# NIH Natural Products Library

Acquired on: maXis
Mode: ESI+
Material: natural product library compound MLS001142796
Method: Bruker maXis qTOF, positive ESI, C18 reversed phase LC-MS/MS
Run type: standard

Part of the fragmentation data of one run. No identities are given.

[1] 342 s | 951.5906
(537.396 100)
(437.198 54)
(538.394 47)
(438.205 35)
(749.910 22)
(128.956 20)
(386.950 20)
(281.010 20)
(812.024 20)
(412.238 19)

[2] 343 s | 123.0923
(106.068 100)
(107.073 59)

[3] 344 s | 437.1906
(437.188 100)
(434.053 46)
(285.142 37)
(232.066 36)
(271.038 35)
(299.064 35)
(250.180 34)
(228.082 33)
(236.168 32)
(360.211 32)

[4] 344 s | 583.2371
(436.177 100)
(437.169 68)
(583.232 68)
(324.093 58)
(250.183 55)
(305.084 55)
(279.092 52)
(145.061 48)
(279.135 45)
(239.123 44)

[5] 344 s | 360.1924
(327.162 100)
(253.124 71)
(285.146 71)
(239.106 57)
(315.087 55)
(271.064 54)
(211.076 53)
(211.114 51)
(286.154 51)
(187.078 43)

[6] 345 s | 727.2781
(383.124 100)
(402.125 80)
(367.158 65)
(384.123 53)
(401.129 52)
(285.154 49)
(417.124 47)
(385.122 46)
(555.697 46)
(327.160 45)

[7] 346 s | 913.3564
(570.202 100)
(569.201 83)
(283.107 69)
(507.199 51)
(369.157 38)
(508.211 38)
(141.840 31)
(567.147 29)
(241.103 28)
(642.982 26)

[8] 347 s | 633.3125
(367.153 100)
(289.157 68)
(368.153 45)
(383.114 24)
(231.082 19)
(389.121 18)
(191.098 18)
(233.083 17)
(139.008 16)
(419.140 16)

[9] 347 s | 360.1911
(285.152 100)
(271.062 93)
(285.076 66)
(360.188 60)
(299.160 54)
(169.099 52)
(241.220 51)
(253.088 49)
(220.916 48)
(267.139 47)

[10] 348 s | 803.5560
(537.393 100)
(538.389 34)
(540.399 20)
(389.177 18)
(491.068 18)
(358.882 18)
(538.340 17)
(435.186 17)
(360.868 16)
(123.945 16)

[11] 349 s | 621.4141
(621.419 100)
(311.260 25)
(298.861 25)
(592.164 21)
(308.807 21)
(509.079 18)
(619.363 18)
(538.402 18)
(161.134 17)
(537.385 17)

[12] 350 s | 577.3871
(577.392 100)
(288.919 36)
(388.858 36)
(329.114 34)
(408.428 33)
(370.991 30)
(220.934 28)
(242.957 27)
(280.890 26)
(395.064 26)

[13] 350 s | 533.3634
(533.367 100)
(350.889 29)
(133.988 26)
(350.032 23)
(292.904 20)
(222.914 20)
(487.331 20)
(299.132 19)
(289.917 18)
(324.057 18)

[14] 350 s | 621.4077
(186.947 100)
(433.340 96)
(537.380 96)
(240.966 92)
(344.923 92)
(331.230 79)
(444.855 77)
(619.427 77)
(406.198 75)
(379.931 73)

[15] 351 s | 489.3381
(489.340 100)
(132.999 33)
(216.931 27)
(222.081 27)
(419.174 26)
(221.099 25)
(250.173 25)
(272.875 24)
(397.695 23)
(168.078 21)

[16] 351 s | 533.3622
(533.370 100)
(310.822 97)
(375.798 95)
(372.803 88)
(128.852 79)
(238.151 78)
(483.406 76)
(377.239 69)
(387.090 67)
(397.977 67)

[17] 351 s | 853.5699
(853.582 100)
(389.942 53)
(337.113 52)
(533.152 48)
(615.713 46)
(794.509 46)
(290.897 43)
(361.023 43)
(617.680 42)
(255.070 41)

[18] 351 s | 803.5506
(801.492 100)
(537.387 92)
(371.179 35)
(576.915 34)
(132.987 32)
(356.086 31)
(537.153 30)
(307.172 30)
(393.965 30)
(539.419 29)

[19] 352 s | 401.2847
(133.070 100)
(283.263 64)
(233.229 62)
(298.300 59)
(220.927 55)
(236.967 53)
(374.180 50)
(356.191 48)
(237.878 47)
(315.120 44)

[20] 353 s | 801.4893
(801.498 100)
(537.403 30)
(130.088 24)
(107.964 23)
(532.128 22)
(220.945 21)
(291.199 20)
(384.011 20)
(418.215 20)
(372.169 20)

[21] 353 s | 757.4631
(757.470 100)
(206.907 18)
(371.165 17)
(538.398 15)
(677.447 14)
(564.321 13)
(467.308 13)
(213.108 12)
(271.044 12)
(383.149 12)

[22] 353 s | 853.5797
(853.588 100)
(537.411 43)
(493.067 34)
(565.958 33)
(538.404 30)
(358.889 27)
(337.113 26)
(537.378 25)
(578.326 24)
(372.176 23)

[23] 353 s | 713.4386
(713.447 100)
(196.035 8)
(391.197 7)
(635.756 7)
(694.471 7)
(215.091 7)
(407.199 7)
(290.131 7)
(295.755 7)
(548.603 7)

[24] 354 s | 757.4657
(757.467 100)
(370.738 23)
(334.170 23)
(269.951 21)
(538.377 19)
(232.088 18)
(226.953 17)
(301.167 17)
(135.001 17)
(243.951 16)

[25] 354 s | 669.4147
(669.416 100)
(171.064 6)
(142.064 6)
(352.961 6)
(421.245 5)
(347.170 5)
(443.542 5)
(407.178 5)
(597.381 5)
(384.897 5)

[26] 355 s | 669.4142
(669.417 100)
(185.068 15)
(550.609 9)
(412.832 8)
(242.809 8)
(539.402 8)
(243.116 8)
(519.001 8)
(663.892 7)
(262.108 7)

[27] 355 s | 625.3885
(625.391 100)
(199.090 9)
(391.198 9)
(142.061 7)
(623.456 6)
(185.082 6)
(371.160 6)
(378.876 6)
(547.582 5)
(171.064 5)

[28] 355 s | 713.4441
(713.442 100)
(233.977 62)
(357.891 54)
(211.024 51)
(351.179 49)
(641.368 47)
(300.111 46)
(246.116 42)
(371.167 42)
(418.879 41)

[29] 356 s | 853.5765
(853.588 100)
(537.381 73)
(226.952 49)
(128.962 40)
(436.865 38)
(755.035 35)
(408.182 34)
(539.407 32)
(537.410 32)
(764.955 32)

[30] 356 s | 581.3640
(581.366 100)
(243.120 9)
(200.096 8)
(331.177 7)
(214.119 6)
(519.323 6)
(419.155 6)
(218.076 6)
(357.687 5)
(292.890 5)

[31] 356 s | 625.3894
(625.393 100)
(558.689 13)
(155.075 12)
(487.194 11)
(599.031 11)
(391.204 10)
(553.306 10)
(126.068 10)
(157.079 10)
(321.172 10)

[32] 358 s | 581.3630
(581.365 100)
(174.089 12)
(342.366 11)
(489.080 11)
(199.097 10)
(139.068 10)
(222.917 10)
(375.204 10)
(579.177 10)
(347.166 10)

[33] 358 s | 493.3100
(493.316 100)
(437.193 16)
(227.120 15)
(135.047 13)
(261.135 11)
(383.175 11)
(374.218 11)
(255.197 11)
(419.182 11)
(217.136 10)

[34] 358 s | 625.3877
(625.393 100)
(371.165 47)
(200.922 44)
(623.475 44)
(538.404 42)
(303.142 41)
(108.951 39)
(537.395 39)
(449.070 38)
(233.083 37)

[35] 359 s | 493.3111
(493.313 100)
(243.118 39)
(171.065 26)
(205.013 16)
(155.070 16)
(274.011 16)
(357.168 15)
(421.196 15)
(353.230 14)
(198.868 14)

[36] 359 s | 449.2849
(449.288 100)
(419.188 42)
(401.155 33)
(161.060 21)
(228.150 19)
(149.004 17)
(194.100 17)
(127.035 17)
(273.013 17)
(254.130 16)

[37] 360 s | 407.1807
(405.266 100)
(133.069 33)
(290.171 31)
(211.131 29)
(353.129 29)
(294.148 28)
(293.136 28)
(144.926 26)
(148.080 24)
(300.069 23)

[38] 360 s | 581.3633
(581.370 100)
(117.057 31)
(242.951 31)
(412.160 27)
(223.949 27)
(252.151 26)
(351.873 26)
(371.169 25)
(406.130 25)
(207.019 23)

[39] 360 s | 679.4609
(545.344 100)
(282.127 79)
(545.047 79)
(175.953 74)
(677.441 74)
(142.961 69)
(227.970 67)
(413.131 67)
(373.195 66)
(563.314 64)

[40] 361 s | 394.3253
(163.036 100)
(312.176 84)
(152.083 80)
(379.305 79)
(240.886 75)
(240.062 73)
(95.086 71)
(130.954 70)
(336.977 64)
(194.952 57)

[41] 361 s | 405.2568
(205.056 100)
(230.142 98)
(204.034 94)
(283.266 92)
(186.843 86)
(192.092 82)
(279.856 82)
(282.837 78)
(119.088 76)
(248.100 71)

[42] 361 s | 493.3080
(365.140 100)
(155.072 85)
(353.005 83)
(301.101 80)
(421.191 78)
(401.181 77)
(111.049 75)
(218.070 72)
(181.091 70)
(357.148 68)

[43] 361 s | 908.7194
(394.326 100)
(771.519 28)
(343.158 26)
(107.970 25)
(371.171 24)
(537.365 23)
(394.376 21)
(738.036 21)
(357.153 20)
(216.908 20)

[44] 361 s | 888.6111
(374.208 100)
(537.406 39)
(371.157 15)
(157.034 14)
(375.206 13)
(493.735 13)
(289.216 13)
(373.925 13)
(387.893 12)
(646.079 12)

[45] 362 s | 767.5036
(767.515 100)
(421.236 52)
(538.432 52)
(537.381 44)
(737.388 43)
(391.224 40)
(402.859 40)
(506.182 40)
(212.762 37)
(252.160 37)

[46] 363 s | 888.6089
(371.160 100)
(374.205 68)
(226.940 54)
(719.336 53)
(220.934 49)
(156.987 45)
(625.061 45)
(422.221 44)
(230.927 43)
(540.401 43)

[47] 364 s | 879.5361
(365.138 100)
(537.391 49)
(366.139 20)
(538.396 19)
(367.145 18)
(484.281 13)
(535.268 13)
(368.278 13)
(487.268 12)
(264.918 12)

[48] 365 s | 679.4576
(679.464 100)
(359.164 24)
(501.562 22)
(165.065 21)
(100.014 20)
(611.118 20)
(224.175 19)
(366.915 19)
(632.432 19)
(371.173 19)

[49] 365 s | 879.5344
(365.136 100)
(537.400 21)
(539.385 16)
(538.402 15)
(553.363 15)
(366.139 13)
(188.843 12)
(231.817 12)
(506.132 12)
(385.146 12)

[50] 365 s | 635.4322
(635.438 100)
(365.171 19)
(567.118 18)
(536.779 14)
(371.172 13)
(171.090 13)
(413.899 13)
(419.183 13)
(500.110 13)
(469.314 13)

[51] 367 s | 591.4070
(591.408 100)
(371.169 27)
(192.178 17)
(365.137 17)
(471.080 17)
(198.969 16)
(441.511 16)
(482.360 15)
(570.479 15)
(217.139 15)

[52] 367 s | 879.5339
(365.136 100)
(537.395 22)
(538.398 15)
(366.139 13)
(364.161 10)
(369.115 10)
(367.147 10)
(163.904 9)
(155.963 9)
(389.164 8)

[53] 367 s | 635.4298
(635.430 100)
(265.149 41)
(615.243 38)
(459.147 35)
(490.776 35)
(250.179 33)
(240.964 32)
(223.887 30)
(419.209 30)
(609.127 26)

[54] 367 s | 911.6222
(394.332 100)
(395.345 97)
(562.412 49)
(700.831 44)
(175.041 43)
(373.156 43)
(565.134 42)
(482.251 38)
(749.064 37)
(410.324 36)

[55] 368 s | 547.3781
(547.383 100)
(457.243 32)
(361.003 23)
(389.446 22)
(408.970 22)
(204.973 21)
(253.936 21)
(109.104 20)
(271.155 18)
(262.865 17)

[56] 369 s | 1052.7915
(537.398 100)
(538.398 38)
(539.400 13)
(537.501 5)
(540.398 4)
(362.116 3)
(524.752 3)
(457.025 3)
(777.040 3)
(403.354 3)

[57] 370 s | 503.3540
(503.353 100)
(419.188 21)
(422.168 21)
(300.966 18)
(437.190 17)
(137.059 17)
(315.960 16)
(439.175 16)
(370.132 16)
(426.801 16)

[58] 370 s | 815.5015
(537.390 100)
(815.505 95)
(368.018 41)
(472.904 41)
(225.787 35)
(538.407 32)
(107.962 29)
(539.387 28)
(609.111 28)
(411.134 27)

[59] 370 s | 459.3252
(459.325 100)
(117.095 26)
(240.161 22)
(218.920 21)
(371.172 21)
(372.145 19)
(267.956 18)
(457.304 18)
(335.043 18)
(111.897 17)

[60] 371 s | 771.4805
(507.282 100)
(731.288 98)
(376.130 91)
(226.937 89)
(315.169 83)
(324.871 79)
(427.904 77)
(519.160 77)
(494.912 75)
(539.379 75)

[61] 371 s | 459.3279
(459.329 100)
(270.094 23)
(288.130 22)
(375.204 18)
(264.190 18)
(335.656 18)
(383.145 18)
(221.128 15)
(159.068 14)
(372.170 14)

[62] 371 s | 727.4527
(727.459 100)
(652.423 18)
(642.373 15)
(287.134 14)
(101.871 13)
(583.160 13)
(538.436 13)
(170.092 12)
(490.106 12)
(539.171 12)

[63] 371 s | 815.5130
(537.393 100)
(815.522 73)
(538.392 31)
(494.040 21)
(112.022 18)
(312.180 18)
(394.826 17)
(315.165 16)
(371.155 16)
(377.123 16)

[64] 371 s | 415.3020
(415.304 100)
(214.161 22)
(157.106 21)
(153.125 20)
(373.171 14)
(335.135 14)
(306.993 11)
(183.089 11)
(373.208 10)
(403.187 10)

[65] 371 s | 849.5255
(537.395 100)
(335.130 66)
(538.393 61)
(337.098 39)
(652.418 35)
(371.152 30)
(403.155 29)
(227.961 28)
(263.211 28)
(242.040 26)

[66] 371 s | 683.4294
(683.436 100)
(371.165 25)
(385.205 19)
(128.046 18)
(669.240 17)
(216.099 17)
(172.068 16)
(367.213 16)
(243.109 15)
(538.405 15)

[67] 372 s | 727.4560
(727.461 100)
(641.333 8)
(210.082 5)
(155.063 5)
(383.162 5)
(479.266 5)
(375.204 5)
(642.352 5)
(216.105 5)
(230.108 5)

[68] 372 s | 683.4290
(683.434 100)
(597.338 17)
(680.443 14)
(463.254 13)
(331.178 11)
(435.236 9)
(148.935 9)
(111.042 8)
(156.083 8)
(303.148 8)

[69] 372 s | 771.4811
(771.484 100)
(371.184 25)
(226.951 25)
(259.107 24)
(259.129 24)
(324.856 24)
(491.133 23)
(311.118 22)
(487.395 22)
(488.899 22)

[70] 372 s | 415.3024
(415.308 100)
(157.084 16)
(136.920 14)
(225.151 11)
(158.106 11)
(190.965 10)
(413.082 10)
(137.062 9)
(231.866 9)
(262.868 9)

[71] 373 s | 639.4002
(639.409 100)
(553.287 15)
(564.778 10)
(171.060 9)
(555.311 9)
(588.024 9)
(205.090 9)
(374.807 9)
(186.087 9)
(331.164 8)

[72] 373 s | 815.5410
(537.395 100)
(538.398 29)
(539.399 13)
(301.141 4)
(540.410 2)

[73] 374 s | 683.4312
(683.431 100)
(315.174 7)
(537.386 5)
(419.226 5)
(331.174 4)
(633.914 4)
(663.705 4)
(183.094 4)
(596.670 4)
(611.348 4)

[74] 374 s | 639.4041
(639.408 100)
(287.144 10)
(243.123 6)
(347.162 5)
(391.184 5)
(140.077 5)
(127.046 5)
(199.109 5)
(513.263 5)
(252.011 5)

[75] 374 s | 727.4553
(727.456 100)
(528.739 22)
(367.125 16)
(350.876 16)
(355.143 16)
(371.147 15)
(356.912 14)
(513.147 14)
(647.419 14)
(248.206 14)

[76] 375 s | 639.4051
(639.407 100)
(553.303 11)
(150.026 7)
(375.196 6)
(555.306 5)
(588.768 5)
(155.076 5)
(127.035 5)
(198.982 5)
(360.210 5)

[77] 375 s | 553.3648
(551.348 100)
(464.095 13)
(186.077 11)
(444.179 11)
(277.216 11)
(340.836 10)
(191.106 9)
(550.142 9)
(365.088 9)
(465.259 9)

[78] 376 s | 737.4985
(737.505 100)
(538.413 28)
(230.861 17)
(119.062 17)
(497.323 16)
(197.954 15)
(135.005 14)
(449.783 14)
(226.954 13)
(467.170 13)

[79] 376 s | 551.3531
(551.360 100)
(465.251 14)
(156.075 13)
(321.950 8)
(295.861 7)
(111.041 7)
(505.291 7)
(185.079 7)
(272.163 7)
(287.155 7)

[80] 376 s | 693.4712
(693.475 100)
(139.115 13)
(690.302 13)
(413.258 13)
(491.261 13)
(659.335 13)
(288.928 12)
(560.229 12)
(217.075 11)
(158.968 11)

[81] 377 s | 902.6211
(388.229 100)
(389.223 49)
(537.390 15)
(550.772 13)
(655.339 12)
(400.841 12)
(538.410 11)
(343.217 11)
(498.874 10)
(343.140 10)

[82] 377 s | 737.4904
(737.498 100)
(371.174 85)
(301.139 68)
(120.017 67)
(316.864 67)
(410.259 65)
(520.612 65)
(678.794 65)
(283.269 62)
(388.281 54)

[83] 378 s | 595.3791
(595.379 100)
(271.165 19)
(200.098 17)
(127.042 16)
(332.186 16)
(171.061 15)
(214.111 15)
(412.006 15)
(157.084 15)
(338.114 14)

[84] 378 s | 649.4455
(649.450 100)
(417.194 6)
(572.181 6)
(111.053 5)
(482.377 5)
(371.166 5)
(537.383 5)
(481.281 5)
(581.224 4)
(574.373 4)

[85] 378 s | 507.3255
(507.332 100)
(241.829 10)
(383.086 10)
(431.866 9)
(444.170 9)
(363.200 9)
(127.042 9)
(199.101 9)
(240.920 9)
(422.225 8)

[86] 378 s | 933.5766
(537.395 100)
(538.395 28)
(420.190 16)
(419.176 11)
(285.908 9)
(371.182 7)
(387.140 7)
(425.265 6)
(538.477 6)
(243.938 6)

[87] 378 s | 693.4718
(693.471 100)
(531.054 32)
(270.988 30)
(128.953 28)
(482.828 25)
(629.123 24)
(326.994 23)
(386.174 22)
(419.179 22)
(559.823 22)

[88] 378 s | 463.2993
(463.306 100)
(337.159 23)
(399.141 19)
(377.192 16)
(240.976 16)
(200.099 13)
(207.945 13)
(365.142 13)
(383.164 13)
(299.900 12)

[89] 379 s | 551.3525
(551.353 100)
(465.253 21)
(199.095 13)
(171.067 12)
(287.161 10)
(343.781 10)
(143.035 10)
(186.087 10)
(481.246 10)
(288.881 10)

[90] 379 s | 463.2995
(463.302 100)
(377.195 28)
(365.160 22)
(337.169 20)
(199.092 19)
(275.138 17)
(156.078 16)
(171.065 15)
(110.063 15)
(441.180 14)

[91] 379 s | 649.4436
(649.449 100)
(647.433 47)
(243.944 41)
(278.054 40)
(496.928 34)
(546.348 32)
(323.265 31)
(635.007 31)
(414.503 30)
(373.159 29)

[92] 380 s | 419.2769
(419.280 100)
(398.465 28)
(293.087 25)
(226.131 19)
(333.152 18)
(363.264 17)
(293.139 16)
(383.172 15)
(148.836 15)
(146.985 12)

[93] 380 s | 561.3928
(561.399 100)
(391.385 9)
(158.968 7)
(402.244 7)
(156.135 7)
(102.939 6)
(170.022 6)
(301.135 6)
(393.210 6)
(434.886 6)

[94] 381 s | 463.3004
(463.302 100)
(338.169 16)
(401.165 16)
(232.084 16)
(215.092 15)
(222.970 15)
(241.965 15)
(433.215 15)
(297.019 15)
(142.058 15)

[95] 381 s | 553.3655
(551.359 100)
(133.090 35)
(215.085 32)
(493.306 32)
(519.364 31)
(218.929 29)
(181.085 28)
(357.243 28)
(156.088 27)
(280.252 26)

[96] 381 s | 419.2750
(419.276 100)
(417.222 18)
(133.070 16)
(298.162 16)
(297.286 15)
(301.132 14)
(149.023 13)
(239.033 13)
(107.968 12)
(176.990 12)

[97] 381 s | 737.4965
(737.496 100)
(631.336 14)
(355.196 13)
(597.040 13)
(689.481 12)
(547.135 12)
(409.147 11)
(331.871 10)
(411.203 10)
(605.306 10)

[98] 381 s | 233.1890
(217.162 100)
(133.097 58)
(105.070 57)
(183.083 52)
(131.050 51)
(133.060 46)
(158.076 45)
(103.054 43)
(170.112 43)
(128.946 41)

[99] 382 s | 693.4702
(693.474 100)
(371.177 14)
(482.702 9)
(537.657 9)
(322.865 9)
(649.428 9)
(537.214 8)
(371.150 8)
(485.338 8)
(288.912 7)

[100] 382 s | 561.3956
(561.398 100)
(461.133 21)
(165.101 21)
(286.892 21)
(362.215 20)
(435.435 19)
(405.994 19)
(173.082 18)
(371.156 16)
(252.126 16)
